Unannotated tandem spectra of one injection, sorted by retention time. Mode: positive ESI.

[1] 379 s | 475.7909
over 40% | 337.273
10 to 40% | 306.276	467.264	338.281	184.074
up to 10% | 473.328	337.207	240.100	307.278	431.249	449.251	415.280	450.258	155.012	135.123	468.284	266.037	198.048	447.242	149.103	173.026	437.255	197.134	145.105

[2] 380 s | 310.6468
over 40% | 266.034
10 to 40% | 240.057	222.046	238.041	230.011	284.044	186.024	293.211	107.090	227.179	161.133	248.019	133.099	231.019	171.123
up to 10% | 247.168	135.120	159.120	123.114	185.136	269.039	202.015	211.148	204.036	183.112	249.027	220.030	121.105

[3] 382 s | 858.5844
over 40% | 393.260	488.316
10 to 40% | 542.322	394.262	520.339	489.314	184.075	104.111
up to 10% | 521.344	484.246	621.284	395.271	483.251	543.324

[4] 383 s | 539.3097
over 40% | 483.246	104.111
10 to 40% | 539.311
up to 10% | 502.327	484.249	337.271	146.983

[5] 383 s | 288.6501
over 40% | 184.074	256.004
10 to 40% | 104.109	214.938	240.096	237.992	125.003	274.011	131.002	258.008	252.955	86.102	181.029	157.020	167.001
up to 10% | 140.988	146.998	161.012	216.975	270.961	155.007	240.958	257.098	96.093	196.925	241.988	272.986	256.091

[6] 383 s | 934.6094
over 40% | 542.319
10 to 40% | 543.321	104.111	483.245
up to 10% | 544.332	520.336

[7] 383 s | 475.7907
over 40% | 280.148	449.255	184.075	104.111	337.204	240.098	337.273	431.246	447.243	467.263	306.275
10 to 40% | 473.197	338.273	338.202	289.154	314.064	450.267	296.056	429.233	165.060	355.218	149.132	222.130	432.246	375.206	319.192	413.237	435.238

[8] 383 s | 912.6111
over 40% | 520.337	542.319
10 to 40% | 521.341	543.324	104.111	184.074	483.246
up to 10% | 522.346

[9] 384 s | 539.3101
over 40% | 483.247	104.111
up to 10% | 484.247	337.272	146.985	502.327

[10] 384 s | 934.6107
over 40% | 542.321	543.327
10 to 40% | 104.111	483.246	544.331
up to 10% | 191.073	520.337	484.255	105.116

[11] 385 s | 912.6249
over 40% | 520.338
10 to 40% | 521.343	184.075	542.321	104.111
up to 10% | 543.322	185.080	483.254

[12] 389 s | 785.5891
over 40% | 357.278	391.240
10 to 40% | 413.267	358.277	184.076	151.074	395.266	614.423	501.345	373.268	393.255
up to 10% | 177.058	411.209	261.157	392.243	414.273	135.141	636.336	547.257	147.049	191.070	253.158	339.269	157.097	243.215	355.265	95.091	371.092

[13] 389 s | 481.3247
over 40% | 481.326	397.269
10 to 40% | 407.141	398.274	463.321	437.256
up to 10% | 203.065	438.266	149.099	184.080	198.981	333.229	479.287	145.050	191.106	142.088	308.291	258.104	208.067	195.110	307.178	274.051	110.103	246.898	265.189	349.164	201.166	441.229

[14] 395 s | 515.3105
over 40% | 459.246	104.111
up to 10% | 478.328	313.273	460.248	146.984	515.316

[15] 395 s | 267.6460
over 40% | 184.074	104.113	216.979
10 to 40% | 190.964	228.979	125.003	198.968	112.994	149.016	86.101	162.949	154.945
up to 10% | 172.953	131.003	185.077	167.024	244.020	180.955	210.968	246.984	192.960	240.095	258.035	254.992	163.019	231.966

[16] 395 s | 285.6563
over 40% | 184.077
10 to 40% | 104.111	228.978	131.004	190.965	216.980	167.025	240.096	198.968	258.045
up to 10% | 112.997	154.941	254.995	246.990	210.966	95.091	244.025	125.003	136.936	149.014	152.958	234.994

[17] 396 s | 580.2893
over 40% | 104.111
10 to 40% | 577.390	216.978	437.200	534.284	578.397	478.251	475.211	184.074	449.199	228.982	467.207	273.008	105.116
up to 10% | 496.332	479.279	578.356	479.253	322.196	331.230	84.052	254.996	109.068	177.051	332.217	408.190	148.009	146.065

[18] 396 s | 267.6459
over 40% | 184.074	216.979	104.111
10 to 40% | 125.002	190.961	180.957	86.099	228.979	172.954	192.959	198.967	149.015	112.993	107.089	136.933	167.027	162.946	166.063	189.047
up to 10% | 131.001	210.962	107.040	186.088	163.012	185.079	259.052	105.079	82.987

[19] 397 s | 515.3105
over 40% | 459.246	104.111
up to 10% | 313.274	146.986	460.244	513.303	86.101

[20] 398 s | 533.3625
over 40% | 533.364
10 to 40% | 184.075	531.266
up to 10% | 337.289	104.109	166.090	431.175	161.136	141.125	177.162	150.009	135.005	237.027	133.101	201.167	337.129	290.182	122.109	229.146	232.139	334.113	227.117	309.173	107.053	272.178	449.262	93.074	192.042

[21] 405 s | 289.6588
over 40% | 184.077
10 to 40% | 104.111	256.002	214.937	228.977	274.014	149.014	216.977	237.994	124.997	270.969	240.104	136.935	134.996	190.961	181.027	231.213	214.959	270.007	206.937	139.007	185.073
up to 10% | 238.995	232.953	142.999	157.015	252.952	167.025

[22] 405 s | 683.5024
over 40% | 683.506
up to 10% | 544.344	184.076	351.257	393.263	522.354	681.475	485.260	681.436	545.333	235.151	522.244	137.056	212.112	596.402	123.124	214.145	185.080	646.291	175.149	203.143	227.140	373.101	264.273	315.191	387.226	105.112	357.278

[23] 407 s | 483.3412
over 40% | 483.340
10 to 40% | 313.272	184.074	481.299
up to 10% | 125.005	104.111	437.258	181.027	149.136	98.987	175.113	175.149	353.197	314.279	195.125	201.165	213.090	355.255	257.171	85.032	279.231	291.031	188.049	335.178	346.919	91.059	189.092	342.885

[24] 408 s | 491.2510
over 40% | 491.254	287.064
10 to 40% | 473.245	240.070	253.077	173.137	269.059	155.009	98.987	489.386
up to 10% | 239.040	489.312	205.063	145.103	175.078	288.061	223.065	332.904	437.186	240.919	285.054	357.283	215.175	257.045	305.253	284.001	286.066	475.233

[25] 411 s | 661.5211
over 40% | 279.231
10 to 40% | 297.241	261.221	357.278	243.210	95.089	123.121	280.234
up to 10% | 298.243	221.152	189.165	542.251	149.098	79.060	237.220	177.166	329.276

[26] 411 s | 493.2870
over 40% | 184.075
10 to 40% | 155.012	125.005	98.987
up to 10% | 104.110	185.078	161.135	295.226	240.064	243.172	491.277	238.129	329.207	177.055	173.137	125.091	197.077	173.027	107.094	447.223	476.167	267.074	251.127	190.950	150.951	207.131	283.194	205.085

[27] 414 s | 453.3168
over 40% | 453.316
10 to 40% | 115.040	337.205	137.064
up to 10% | 165.091	355.214	199.144	356.206	415.281	124.048	371.196	372.004	135.125	295.248	353.183	165.134	191.069	236.978	444.084	355.148	191.018	305.986	236.130

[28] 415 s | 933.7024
over 40% | 635.453	355.214	636.457
10 to 40% | 337.203	356.218
up to 10% | 637.459	338.205	351.181

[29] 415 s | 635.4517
over 40% | 355.215	337.203
10 to 40% | 356.217	338.206
up to 10% | 635.449

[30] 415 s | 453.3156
over 40% | 453.316
10 to 40% | 115.043	355.213	155.014
up to 10% | 337.204	123.044	137.060	325.162	294.077	191.115	93.080	237.112	271.191	361.262	80.059	137.134	163.086	202.167	165.095	150.112	229.079	163.069	231.146	307.019	169.074	209.195

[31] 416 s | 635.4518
over 40% | 355.212	337.203
10 to 40% | 356.215	338.200
up to 10% | 337.167	209.079	324.196	385.095

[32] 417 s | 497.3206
over 40% | 497.320	184.074
10 to 40% | 104.112
up to 10% | 495.303	319.231	413.210	125.001	169.088	377.197	233.144	104.064	420.840	347.280	89.067	370.205	267.201	401.837	273.056	215.181	177.133	298.981	159.097	224.107	236.966	361.121	193.077	193.157	454.315

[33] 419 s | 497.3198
over 40% | 497.321	184.074
10 to 40% | 104.111	495.313
up to 10% | 355.218	353.202	196.106	319.169	139.071	191.112	145.032	199.033	244.131	227.141	313.278	207.099	355.266	123.119	449.255	190.132	322.870	180.021	494.339	109.107	211.127	303.107	395.075	479.195

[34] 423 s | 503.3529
over 40% | 503.358
10 to 40% | 184.076
up to 10% | 501.349	217.119	82.081	493.322	337.206	355.215	234.910	181.069	159.115	165.054	313.145	148.008	195.003	95.090	229.065	274.015	343.308	157.112	235.156	262.159	129.097	302.083	495.285	177.053	205.116	315.195

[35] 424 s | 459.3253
over 40% | 459.329
10 to 40% | 397.280
up to 10% | 457.293	123.118	199.146	222.147	351.184	95.087	204.972	295.212	301.137	457.337	413.252	107.086	217.110	213.089	165.090	109.105	120.050	229.103	136.080	389.157	117.076	213.131	81.075	145.101	197.132	256.871

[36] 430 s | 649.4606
over 40% | 649.463
10 to 40% | 335.219
up to 10% | 524.295	349.234	121.103	187.143	149.140	155.092	216.095	351.250	289.144	515.332	399.965	180.105	284.144	173.023	604.266	103.082	126.030	145.097	365.152	604.475	647.387	208.967	355.279	647.203	247.237

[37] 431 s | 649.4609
over 40% | 649.460
10 to 40% | 335.218	337.232
up to 10% | 647.446	277.206	217.157	87.106	175.148	282.977	191.134	198.973	283.253	137.104	205.152	164.921	184.892	129.027	255.121	111.086	119.098	475.271	526.296	323.164	605.828	355.237	415.172	527.266	520.261

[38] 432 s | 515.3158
over 40% | 515.315
10 to 40% | 251.033	81.076	198.975	449.246
up to 10% | 415.238	380.276	135.125	340.296	457.773	163.115	251.092	276.128	108.061	179.137	175.110	513.308	219.048	104.101	431.231	467.233	176.989	448.289	166.057	175.030	274.878	133.105	203.180

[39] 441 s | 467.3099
over 40% | 467.311	317.246
up to 10% | 318.245	294.313	151.076	335.188	190.962	194.130	295.169	155.007	126.068	159.117	172.054	98.987	319.248	295.329	339.163	122.996	174.055

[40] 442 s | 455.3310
over 40% | 455.334
10 to 40% | 115.042
up to 10% | 175.151	149.136	151.079	116.039	210.966	226.167	335.182	116.992	297.100	363.295	170.101	220.113	357.088	201.166	159.122	239.115	192.977	81.074	123.116	181.054	148.002	149.067	292.194	336.254	434.266	449.272

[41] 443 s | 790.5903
over 40% | 467.312
10 to 40% | 468.316	466.299
up to 10% | 469.321	346.264	465.292

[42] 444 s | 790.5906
over 40% | 467.312
10 to 40% | 468.312	466.307
up to 10% | 346.265	469.318	465.298	184.073

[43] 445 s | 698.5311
over 40% | 346.270
10 to 40% | 347.274	375.250
up to 10% | 376.251

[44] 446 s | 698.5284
over 40% | 346.270
10 to 40% | 375.249	347.272	345.236	347.216
up to 10% | 376.251	196.114

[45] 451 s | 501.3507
over 40% | 501.351
10 to 40% | 337.270
up to 10% | 499.371	433.261	499.311	177.058	207.198	150.066	308.847	389.234	119.010	135.008	484.300	484.414	266.922	253.132	248.209	165.091	279.160	269.129	492.327	126.064	319.245

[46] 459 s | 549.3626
over 40% | 549.363
up to 10% | 271.158	228.973	324.220	353.195	484.920	304.095	168.092	177.049	137.066	339.215	469.371	133.070	279.117	534.362	261.108	149.131	177.094	415.263	443.238	520.322	104.075	167.043	190.949	227.167	499.926

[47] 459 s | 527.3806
over 40% | 177.056
10 to 40% | 145.029	351.337
up to 10% | 178.061	334.310

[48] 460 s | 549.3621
over 40% | 549.365
up to 10% | 145.032	177.059	218.054	376.240	146.031	477.247	121.107	325.219	148.022	155.073	547.371	467.307	131.073	243.191	228.991	297.167	316.943	433.209	501.343	91.062	455.314	117.035	277.203	124.053	397.203	95.092	145.086

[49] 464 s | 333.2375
over 40% | 91.059	240.266
10 to 40% | 241.271

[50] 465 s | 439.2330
over 40% | 337.203
10 to 40% | 319.189	355.221	338.205
up to 10% | 339.210	320.195

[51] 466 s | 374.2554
over 40% | 337.203	149.015
10 to 40% | 131.004	167.027	263.236	245.229	95.090	319.196	109.105	223.051	338.203	337.275	121.106	355.212
up to 10% | 224.056	147.117	137.136	81.075	107.091	197.120	149.134	161.132	338.273	189.164	112.035	163.149	264.238	206.127

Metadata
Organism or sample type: Mus musculus
Instrument: maXis 4G
Time: time point 2
Material: feces
Extract: methanol-water (7:3)
Treatment: taurocholic acid gavage
Data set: Bile acids gavage experiment
